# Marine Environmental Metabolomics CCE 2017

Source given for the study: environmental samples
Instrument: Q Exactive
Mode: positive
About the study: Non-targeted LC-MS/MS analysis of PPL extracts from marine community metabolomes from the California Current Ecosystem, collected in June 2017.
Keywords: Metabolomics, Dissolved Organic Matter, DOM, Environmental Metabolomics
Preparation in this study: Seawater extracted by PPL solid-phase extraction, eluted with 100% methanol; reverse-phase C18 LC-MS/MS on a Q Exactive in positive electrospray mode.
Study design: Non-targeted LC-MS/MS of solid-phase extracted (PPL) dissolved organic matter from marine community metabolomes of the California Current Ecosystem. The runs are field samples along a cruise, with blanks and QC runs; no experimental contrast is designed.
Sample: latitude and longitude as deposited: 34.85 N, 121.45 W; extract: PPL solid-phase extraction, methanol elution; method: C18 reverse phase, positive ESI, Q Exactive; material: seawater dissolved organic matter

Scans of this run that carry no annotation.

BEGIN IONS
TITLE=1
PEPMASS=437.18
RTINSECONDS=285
419.1837 100
419.1341 95
373.1705 84
401.1660 78
345.1345 64
373.1222 59
355.1546 58
327.1226 56
267.1378 55
313.1111 53
327.1592 53
405.1137 52
313.1431 51
391.1328 50
225.0911 49
341.1391 47
359.1084 47
227.1075 47
END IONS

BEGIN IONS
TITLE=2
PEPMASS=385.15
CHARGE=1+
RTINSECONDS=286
321.1335 100
349.1286 97
303.1225 91
367.1383 91
289.1064 87
261.1122 86
307.1178 78
215.1069 77
243.1021 75
275.1278 70
339.1423 64
201.0915 60
189.0916 59
257.1174 58
247.0966 57
233.1174 56
335.1144 54
229.1226 51
END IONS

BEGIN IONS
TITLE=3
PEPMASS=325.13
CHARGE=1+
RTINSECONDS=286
325.1255 100
307.1183 92
261.1117 75
219.1016 67
279.1230 66
201.0909 63
247.0956 61
173.0967 56
233.1168 56
215.1073 54
289.1075 50
145.1014 47
289.1436 46
187.1117 45
307.1561 44
159.0807 42
205.0860 41
191.1072 41
END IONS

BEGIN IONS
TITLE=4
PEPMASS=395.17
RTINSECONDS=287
395.1744 100
377.1621 98
331.1176 74
331.1544 72
377.1235 68
359.1506 67
313.1432 61
349.1291 58
243.1014 54
271.1329 49
257.1174 48
285.1125 47
271.0968 46
285.1484 44
289.1080 44
359.1130 43
299.1274 43
341.1389 40
END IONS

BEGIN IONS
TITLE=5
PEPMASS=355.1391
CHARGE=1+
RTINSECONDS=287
291.1225 100
337.1290 97
277.1070 78
245.1168 76
231.1014 74
203.1069 73
273.1120 72
189.0913 67
319.1172 66
259.0962 64
309.1335 64
217.1224 56
355.1360 55
249.1112 55
187.1121 54
217.0855 49
159.1172 47
319.1544 47
END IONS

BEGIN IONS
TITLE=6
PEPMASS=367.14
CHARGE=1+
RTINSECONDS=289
367.1392 100
349.1294 71
303.1227 66
349.1677 46
321.1342 45
257.1173 44
331.1173 44
331.1544 44
303.1588 43
215.1072 42
229.1223 42
285.1123 40
275.1279 39
289.1080 38
243.1013 37
261.1105 35
335.1191 31
285.1482 31
END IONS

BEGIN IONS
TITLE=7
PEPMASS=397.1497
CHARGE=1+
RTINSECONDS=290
397.1471 100
333.1336 82
379.1371 75
273.1123 64
287.1275 60
319.1182 59
361.1291 57
315.1223 55
227.1074 51
301.1066 50
351.1449 47
245.1179 42
231.1016 38
259.0964 38
337.1294 37
305.1385 36
315.1588 35
291.1225 33
END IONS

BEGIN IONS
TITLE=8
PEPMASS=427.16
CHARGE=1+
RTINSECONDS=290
331.1177 100
303.1227 91
349.1301 82
409.1505 81
363.1460 79
427.1548 76
285.1121 76
345.1345 74
391.1357 73
257.1166 68
317.1393 61
299.1278 61
243.1015 59
395.1346 58
241.1226 58
199.1121 57
185.0963 57
377.1238 57
END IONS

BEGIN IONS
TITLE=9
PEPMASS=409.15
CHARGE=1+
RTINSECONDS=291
409.1498 100
345.1341 44
391.1358 40
327.1228 33
299.1278 31
363.1458 27
331.1190 26
373.1246 26
303.1233 23
285.1123 23
241.1229 21
377.1298 20
229.1230 19
243.1007 19
253.1233 18
317.1396 18
257.1174 18
239.1077 18
END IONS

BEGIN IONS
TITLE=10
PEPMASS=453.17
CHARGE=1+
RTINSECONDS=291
435.1707 100
389.1642 96
417.1569 87
447.3469 74
357.1349 67
329.1390 67
371.1504 64
421.1638 63
255.1016 59
283.1314 58
315.1230 57
325.1430 55
311.1271 53
241.1215 53
269.1173 52
375.1462 51
283.1008 51
343.1543 50
END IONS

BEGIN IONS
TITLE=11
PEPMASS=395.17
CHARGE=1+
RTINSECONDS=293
395.1740 100
377.1630 82
331.1544 70
313.1432 54
331.1180 54
359.1502 53
377.1230 52
271.1328 50
349.1288 49
317.1394 42
285.1482 40
215.1071 40
257.1168 37
303.1234 34
299.1276 34
271.0972 34
229.1224 33
317.1021 32
END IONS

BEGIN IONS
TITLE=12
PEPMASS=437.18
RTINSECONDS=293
419.1347 100
373.1700 85
373.1248 76
401.1632 74
419.1853 70
355.1551 69
313.1432 69
313.1070 59
345.1339 59
327.1231 59
267.1014 56
391.1343 56
295.1321 54
253.1219 53
299.1274 52
331.1183 51
327.1596 49
359.1117 49
END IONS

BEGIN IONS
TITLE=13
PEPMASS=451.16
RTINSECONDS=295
451.1594 100
433.1451 29
387.1443 25
405.1556 22
415.1325 21
327.1225 21
369.1323 20
355.1182 18
299.1273 17
447.3494 17
373.1282 16
341.1396 16
269.1176 15
419.1314 14
201.0908 13
313.1432 13
283.1309 13
369.1758 13
END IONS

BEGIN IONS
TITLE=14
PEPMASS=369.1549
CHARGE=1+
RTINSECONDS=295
351.1447 100
305.1380 98
287.1276 69
333.1328 66
245.1171 64
259.1336 61
273.1120 49
369.1554 47
291.1227 46
203.1070 40
227.1069 38
263.1270 38
187.1122 37
323.1495 37
231.1019 37
173.0964 35
217.1226 35
199.1120 35
END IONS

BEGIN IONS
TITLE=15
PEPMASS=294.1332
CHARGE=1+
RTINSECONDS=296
294.1337 100
276.1228 83
258.1124 45
150.0915 42
190.0862 19
204.1021 12
230.1173 11
248.1276 11
138.0915 10
202.1227 8
139.0391 7
234.1114 6
276.1585 4
262.1071 4
220.0965 4
262.1436 3
188.1053 3
END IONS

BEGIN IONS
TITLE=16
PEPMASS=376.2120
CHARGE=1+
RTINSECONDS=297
376.2113 100
206.1179 16
358.2026 10
332.2223 5
107.0857 3
153.0912 2
125.0965 2
93.0699 2
316.1906 1
298.1789 1
358.1338 1
109.0652 1
341.1244 1
340.1912 1
313.1267 1
127.0753 1
330.1359 1
111.0803 1
END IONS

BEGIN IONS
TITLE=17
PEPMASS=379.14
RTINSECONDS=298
379.1389 100
361.1296 43
315.1230 40
361.1683 33
333.1346 29
343.1557 28
287.1282 28
315.1590 27
297.1483 26
241.1222 22
273.1128 22
343.1177 21
269.1176 20
227.1075 20
255.1010 20
301.1077 18
199.1119 17
347.1204 17
END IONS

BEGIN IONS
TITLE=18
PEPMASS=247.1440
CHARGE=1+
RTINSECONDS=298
202.1228 100
247.1445 72
230.1178 30
174.0916 14
174.1279 11
212.1073 9
176.1073 4
END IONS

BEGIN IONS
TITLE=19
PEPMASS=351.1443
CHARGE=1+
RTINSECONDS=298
351.1459 100
333.1345 61
287.1277 57
305.1384 47
287.1640 42
333.1713 36
315.1221 33
245.1168 33
259.1317 33
273.1132 29
305.1752 29
315.1589 28
241.1227 28
269.1172 28
199.1120 27
227.1069 26
217.1226 25
157.1015 24
END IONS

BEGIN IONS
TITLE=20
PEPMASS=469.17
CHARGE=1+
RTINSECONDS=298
469.1678 100
451.1552 63
433.1466 61
373.1289 61
391.1384 53
299.1278 51
327.1230 51
447.3474 49
405.1568 46
313.1064 44
331.1174 39
239.1070 37
109.0647 37
213.0917 37
227.1068 36
193.0860 36
189.0914 35
257.1171 34
END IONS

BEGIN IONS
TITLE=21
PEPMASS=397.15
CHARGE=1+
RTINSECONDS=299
397.1475 100
379.1369 69
333.1324 63
361.1289 62
273.1119 61
319.1176 61
301.1069 53
287.1277 52
315.1221 51
245.1164 49
227.1078 47
351.1448 46
255.1014 45
231.1018 43
187.1120 41
315.1588 40
379.1865 38
259.0966 37
END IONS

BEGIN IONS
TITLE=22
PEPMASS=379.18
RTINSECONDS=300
379.1806 100
361.1292 87
315.1224 74
361.1678 68
315.1590 59
333.1332 52
343.1182 51
287.1279 50
227.1073 50
241.1225 44
343.1548 44
269.1172 43
273.1121 43
301.1436 41
297.1481 37
301.1072 36
269.1531 36
213.1278 36
END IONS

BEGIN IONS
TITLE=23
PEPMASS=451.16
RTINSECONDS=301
451.1581 100
433.1450 30
387.1429 24
327.1224 20
415.1310 19
369.1309 18
253.1230 16
299.1272 16
341.1386 15
281.1173 15
227.1071 15
373.1266 14
405.1536 14
295.1322 14
419.1305 14
447.3492 13
309.1117 13
313.1427 13
END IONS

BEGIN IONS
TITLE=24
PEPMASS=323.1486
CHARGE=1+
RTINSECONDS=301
323.1505 100
305.1389 46
259.1325 39
277.1436 33
217.1219 27
157.1014 25
287.1277 25
203.1062 25
145.1014 24
173.0962 23
189.0908 22
171.1172 22
231.1376 22
161.0963 22
245.1170 21
217.0860 20
175.1119 19
185.0961 19
END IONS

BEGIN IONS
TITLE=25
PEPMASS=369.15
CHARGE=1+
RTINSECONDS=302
305.1379 100
351.1450 94
333.1329 81
245.1171 77
287.1275 75
369.1489 64
291.1227 63
259.1331 62
273.1122 61
203.1068 52
189.0912 50
217.1224 50
231.1019 46
227.1067 44
323.1506 43
187.1114 40
319.1171 39
199.1121 39
END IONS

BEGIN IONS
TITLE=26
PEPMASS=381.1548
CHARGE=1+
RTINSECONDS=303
381.1554 100
363.1451 85
317.1385 72
345.1334 53
335.1495 50
257.1168 46
299.1276 43
303.1231 42
229.1220 40
271.1326 39
215.1069 38
285.1123 37
275.1281 36
289.1436 36
243.1380 30
243.1008 29
349.1353 28
173.0961 27
END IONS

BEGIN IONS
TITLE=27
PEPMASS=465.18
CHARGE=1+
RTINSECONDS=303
465.1833 100
447.1699 55
383.1481 37
401.1631 36
447.3459 27
429.1516 26
323.1275 24
355.1555 24
295.1326 23
387.1479 23
369.1313 22
327.1234 22
415.1426 22
419.1736 20
227.1067 19
267.1378 18
173.0962 18
213.0910 18
END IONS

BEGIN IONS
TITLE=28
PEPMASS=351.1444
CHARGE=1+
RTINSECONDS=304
351.1457 100
333.1340 67
287.1277 59
305.1382 54
245.1170 41
315.1223 39
259.1321 35
227.1068 33
241.1228 32
217.1224 29
231.1012 28
315.1592 28
269.1173 28
273.1125 28
199.1118 28
173.0962 26
319.1255 26
333.1714 25
END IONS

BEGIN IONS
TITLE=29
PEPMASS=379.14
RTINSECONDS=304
379.1382 100
361.1300 36
315.1230 30
361.1678 29
315.1591 28
333.1335 28
343.1547 25
269.1173 22
287.1282 21
241.1223 21
227.1067 21
273.1125 20
301.1438 19
255.1017 19
297.1481 19
347.1597 19
199.1124 18
255.1381 18
END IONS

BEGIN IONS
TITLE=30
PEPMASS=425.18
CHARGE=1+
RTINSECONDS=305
361.1288 100
407.1340 97
389.1658 96
361.1657 94
347.1133 91
329.1389 88
227.1071 81
343.1183 80
343.1551 78
333.1343 77
273.1121 76
315.1228 74
347.1510 72
301.1071 71
301.1430 70
379.1349 69
329.1025 69
283.1324 67
END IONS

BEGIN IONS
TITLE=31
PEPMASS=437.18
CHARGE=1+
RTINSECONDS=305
419.1782 100
355.1543 66
401.1635 63
373.1708 62
313.1430 61
373.1238 53
405.1659 53
341.1387 49
391.1833 49
253.1220 46
313.1065 44
295.1319 42
241.1236 42
383.1502 42
359.1533 41
299.1281 40
419.1300 39
327.1541 39
END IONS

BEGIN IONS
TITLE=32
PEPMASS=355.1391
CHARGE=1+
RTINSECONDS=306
291.1224 100
337.1279 99
231.1015 94
319.1174 81
259.0960 77
203.1069 76
309.1312 71
189.0914 68
277.1068 66
217.0863 66
245.1179 66
249.1117 64
273.1119 62
217.1219 59
305.1019 52
161.0964 52
337.1660 50
145.1014 49
END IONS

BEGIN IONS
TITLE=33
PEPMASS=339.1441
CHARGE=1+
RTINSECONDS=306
321.1342 100
275.1280 87
339.1442 85
293.1380 66
215.1071 63
261.1123 61
303.1226 58
229.1221 48
233.1174 47
173.0961 46
187.1120 43
243.1021 41
257.1169 38
219.1012 36
145.1013 36
247.1331 34
303.1588 33
307.1243 33
END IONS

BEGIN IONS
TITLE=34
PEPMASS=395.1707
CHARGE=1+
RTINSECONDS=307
333.1332 100
379.1355 86
273.1122 73
319.1181 69
245.1171 66
351.1429 64
227.1072 64
287.1277 63
301.1068 63
361.1259 55
229.1219 53
255.1024 53
315.1584 51
361.1676 50
259.0960 49
231.1017 49
315.1224 48
215.1069 47
END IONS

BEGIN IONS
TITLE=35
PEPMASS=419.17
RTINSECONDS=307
419.1732 100
401.1632 32
373.1671 22
355.1577 19
341.1409 17
327.1604 15
401.1216 14
295.1327 14
309.1491 14
267.1382 14
299.1282 13
253.1224 12
387.1548 12
313.1428 12
109.0651 12
373.1281 11
171.1170 10
383.1499 10
END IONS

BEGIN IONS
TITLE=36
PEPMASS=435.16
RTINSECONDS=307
417.1541 100
371.1493 87
389.1622 57
325.1441 50
311.1276 49
357.1359 47
403.1433 47
399.1398 46
269.1177 43
329.1395 42
283.1330 40
353.1385 39
297.1482 39
343.1560 38
375.1468 37
339.1233 35
265.1221 34
255.1381 34
END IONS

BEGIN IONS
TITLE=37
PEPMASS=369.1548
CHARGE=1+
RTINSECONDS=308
305.1379 100
351.1450 82
287.1276 81
333.1335 76
245.1179 73
291.1225 72
259.1330 65
273.1123 60
325.2481 60
231.1022 57
203.1068 54
217.1229 49
227.1073 48
217.0865 46
231.1380 45
189.0912 45
199.1122 44
177.0912 42
END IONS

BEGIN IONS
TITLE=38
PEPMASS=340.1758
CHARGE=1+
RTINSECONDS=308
340.1763 100
294.1696 85
175.1120 44
95.0856 40
203.1068 35
202.1227 28
262.1436 24
80.0497 21
234.1490 21
207.1384 20
133.1013 19
161.0963 17
166.0864 15
119.0857 15
308.1491 14
230.1178 12
140.0707 11
280.1540 11
END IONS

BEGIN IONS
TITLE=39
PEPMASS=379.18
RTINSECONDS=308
379.1800 100
361.1289 80
361.1671 66
315.1225 66
315.1589 64
333.1338 59
343.1549 59
287.1279 50
297.1480 45
255.1013 44
273.1124 44
199.1117 41
227.1064 41
241.1225 40
301.1077 40
269.1172 39
255.1378 38
217.1220 36
END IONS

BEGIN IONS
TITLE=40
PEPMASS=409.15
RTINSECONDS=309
409.1487 100
391.1350 37
345.1341 34
331.1182 24
363.1428 24
373.1257 24
299.1276 23
257.1176 22
391.1876 21
303.1227 21
285.1121 21
373.1695 20
345.1709 20
317.1388 20
327.1590 19
271.1326 19
313.1067 18
239.1069 17
END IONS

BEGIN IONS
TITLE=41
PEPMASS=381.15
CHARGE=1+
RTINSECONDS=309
381.1557 100
317.1385 77
363.1467 75
335.1500 52
138.0552 50
345.1339 47
285.1122 46
303.1233 44
271.1329 42
299.1277 41
257.1171 40
215.1071 35
243.1378 34
229.1223 33
289.1437 33
349.1341 32
243.1012 30
275.1283 30
END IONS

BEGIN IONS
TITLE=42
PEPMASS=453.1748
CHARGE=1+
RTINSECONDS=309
435.1672 100
447.3469 85
389.1630 83
357.1347 78
311.1271 74
417.1546 73
375.1465 68
371.1501 65
421.1576 63
325.1438 61
343.1211 61
329.1386 58
343.1512 56
241.1219 55
283.1320 55
361.1273 52
227.1070 52
339.1234 52
END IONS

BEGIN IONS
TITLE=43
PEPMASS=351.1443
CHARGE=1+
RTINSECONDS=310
351.1453 100
333.1336 65
287.1277 48
305.1387 44
259.1332 35
227.1072 35
245.1172 34
273.1122 34
315.1226 32
241.1225 31
333.1719 28
269.1169 26
199.1118 25
173.0963 24
217.1221 24
203.1060 23
185.0961 23
171.1171 22
END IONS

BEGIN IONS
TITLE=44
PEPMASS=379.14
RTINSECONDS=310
379.1384 100
361.1665 37
361.1284 35
315.1226 31
315.1586 29
343.1547 28
333.1331 26
273.1123 23
227.1072 22
241.1227 22
301.1075 21
287.1283 21
255.1378 20
269.1175 18
269.1536 17
297.1480 17
255.1018 17
301.1440 16
END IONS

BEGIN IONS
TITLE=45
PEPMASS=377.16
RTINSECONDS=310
377.1632 100
359.1502 45
313.1430 37
331.1547 33
341.1389 29
271.1329 24
285.1483 21
253.1224 21
267.1378 20
299.1282 20
225.1279 18
345.1426 18
295.1326 17
211.1123 17
331.1173 17
359.1125 16
239.1074 16
285.1125 15
END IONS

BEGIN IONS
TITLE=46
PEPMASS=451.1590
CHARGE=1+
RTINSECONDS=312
451.1563 100
433.1447 34
387.1410 22
405.1532 20
447.3471 18
327.1218 17
341.1375 17
419.1312 16
369.1310 16
369.1727 16
281.1158 14
415.1847 14
415.1283 13
299.1262 13
313.1425 13
373.1244 13
239.1068 13
355.1186 12
END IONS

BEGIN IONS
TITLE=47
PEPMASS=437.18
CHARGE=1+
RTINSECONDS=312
419.1783 100
355.1546 82
401.1649 74
373.1694 73
341.1388 70
313.1431 69
299.1276 67
327.1231 67
373.1236 62
359.1494 60
295.1322 58
285.1122 58
253.1216 57
327.1592 56
419.1311 56
359.1128 54
391.1842 53
269.1169 51
END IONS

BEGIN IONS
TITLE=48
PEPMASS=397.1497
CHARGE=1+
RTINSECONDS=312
397.1463 100
379.1355 57
333.1333 55
273.1122 51
319.1179 42
351.1434 40
301.1067 39
315.1220 37
361.1652 36
287.1275 36
231.1019 35
291.1232 34
245.1172 33
227.1079 33
333.1701 33
215.1066 33
361.1284 32
199.1122 31
END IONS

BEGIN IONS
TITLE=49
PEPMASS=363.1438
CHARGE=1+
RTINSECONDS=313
363.1455 100
345.1346 36
299.1278 32
317.1387 30
345.1720 24
271.1331 23
257.1165 18
171.1171 17
303.1249 17
239.1070 17
299.1641 17
285.1126 17
173.0963 16
157.1015 16
327.1234 15
197.0961 15
253.1230 15
225.1276 15
END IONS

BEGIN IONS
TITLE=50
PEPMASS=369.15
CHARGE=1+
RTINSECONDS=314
305.1378 100
351.1447 98
333.1331 82
287.1277 81
245.1171 72
273.1121 72
291.1230 67
217.1225 62
323.1496 58
227.1070 57
231.1019 57
369.1506 54
259.1325 53
203.1069 50
189.0914 49
263.1281 48
161.0963 45
337.1323 43
END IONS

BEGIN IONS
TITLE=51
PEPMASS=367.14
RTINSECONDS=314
367.1375 100
349.1287 57
303.1230 52
349.1667 49
321.1335 47
303.1587 47
229.1224 45
331.1543 43
289.1070 42
289.1435 41
243.1380 39
285.1483 37
271.1325 36
243.1012 35
275.1275 34
257.1172 33
215.1069 33
331.1171 33
END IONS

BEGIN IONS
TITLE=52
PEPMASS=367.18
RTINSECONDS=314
303.1226 100
349.1288 93
303.1588 75
321.1335 75
367.1779 74
349.1667 74
243.1012 71
215.1071 70
243.1381 68
229.1225 65
257.1172 63
275.1279 61
289.1070 61
289.1436 60
173.0963 60
271.1327 57
331.1177 56
261.1122 54
END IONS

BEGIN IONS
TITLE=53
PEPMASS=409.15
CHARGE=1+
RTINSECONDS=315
409.1482 100
391.1393 40
391.1795 30
363.1446 28
345.1342 28
285.1119 26
373.1696 24
331.1180 23
299.1281 22
257.1176 22
345.1709 21
271.1333 21
373.1229 21
327.1595 19
327.1221 18
215.1070 18
377.1246 18
229.1220 17
END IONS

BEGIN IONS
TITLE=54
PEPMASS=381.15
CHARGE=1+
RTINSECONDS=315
381.1551 100
363.1447 71
317.1385 68
299.1277 44
257.1171 42
335.1497 42
271.1328 41
349.0944 40
345.1339 39
243.1384 36
303.1232 36
275.1280 36
229.1224 35
289.1436 34
215.1068 34
285.1120 33
243.1019 30
239.1074 28
END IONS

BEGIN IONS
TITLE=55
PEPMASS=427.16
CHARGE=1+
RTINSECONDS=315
427.1548 100
363.1440 90
349.1288 88
285.1114 79
317.1383 78
331.1172 77
303.1226 75
391.1347 65
271.0980 63
257.1162 62
345.1335 60
409.1469 59
243.1018 59
299.1277 59
241.1226 56
377.1212 54
215.1068 51
289.1070 51
END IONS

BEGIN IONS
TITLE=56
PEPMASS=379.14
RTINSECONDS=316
379.1379 100
315.1591 34
361.1673 32
361.1290 31
343.1548 31
315.1227 28
333.1331 25
287.1283 21
273.1125 21
241.1229 20
255.1377 20
297.1483 20
333.1703 20
301.1440 19
255.1020 18
301.1071 18
283.1327 17
227.1074 17
END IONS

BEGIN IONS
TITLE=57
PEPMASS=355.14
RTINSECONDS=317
231.1020 100
291.1227 94
277.1070 81
337.1281 78
259.0965 69
245.1172 67
203.1068 59
249.1121 55
319.1175 54
319.1542 53
309.1335 53
217.0872 53
189.0917 52
291.1587 52
263.1280 51
337.1645 50
173.0963 48
217.1224 48
END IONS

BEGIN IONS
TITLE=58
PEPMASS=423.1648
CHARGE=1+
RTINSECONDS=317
423.1652 100
405.1552 48
359.1494 43
341.1386 27
377.1619 26
299.1277 26
387.1397 25
313.1431 24
327.1228 24
345.1354 24
253.1231 23
257.1162 21
271.1323 21
373.1296 19
241.1226 19
285.1118 19
317.1385 19
267.1384 18
END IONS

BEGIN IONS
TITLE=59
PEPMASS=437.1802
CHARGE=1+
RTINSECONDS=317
419.1778 100
373.1682 75
401.1608 69
341.1389 69
327.1601 64
313.1429 63
327.1228 62
359.1512 58
295.1323 58
281.1168 54
419.1313 54
355.1544 52
391.1326 47
405.1579 47
267.1391 46
299.1276 46
359.1109 46
253.1230 45
END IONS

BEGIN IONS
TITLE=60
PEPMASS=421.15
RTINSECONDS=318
421.1489 100
403.1852 25
403.1397 21
385.1679 18
375.1415 17
357.1712 15
357.1319 15
329.1389 13
311.1277 12
253.1225 12
269.1173 12
343.1180 12
241.1219 12
297.1126 11
297.1487 11
339.1598 11
315.1234 11
283.1329 11
END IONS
